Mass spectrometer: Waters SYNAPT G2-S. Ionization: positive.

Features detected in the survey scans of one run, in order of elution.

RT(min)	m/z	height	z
7.80	274.138	4.2e2	-
7.80	225.124	4.0e2	-
7.80	297.095	4.0e2	-
7.83	223.118	1.2e3	-
7.83	129.066	5.9e2	-
7.83	197.081	4.1e2	-
7.84	317.170	6.6e2	-
7.84	260.130	4.6e2	-
7.84	237.134	4.5e2	-
7.86	163.060	8.5e2	-
7.86	786.360	6.1e2	-
7.86	281.111	4.6e2	-
7.88	387.222	5.0e2	-
7.88	388.217	4.5e2	-
7.90	199.060	1.7e3	-
7.90	217.070	1.2e3	-
7.90	313.139	9.9e2	1
7.90	355.073	9.6e2	1
7.90	114.066	8.2e2	-
7.90	115.039	4.1e2	-
7.90	203.054	4.1e2	-
7.90	211.115	4.0e2	-
7.91	210.087	1.3e3	1
7.91	183.065	8.9e2	-
7.91	156.077	8.6e2	-
7.91	376.122	6.6e2	-
7.91	272.114	6.3e2	-
7.91	328.185	4.9e2	-
7.91	260.111	3.8e2	-
7.93	303.155	2.0e3	1
7.93	259.140	1.8e3	1
7.93	110.071	1.2e3	-
7.93	165.054	9.6e2	-
7.93	323.126	5.2e2	-
7.93	749.279	4.5e2	-
7.93	242.112	4.2e2	-
7.93	309.143	3.8e2	-
7.93	357.131	3.8e2	-
7.95	527.156	1.4e3	1
7.95	543.130	1.3e3	-
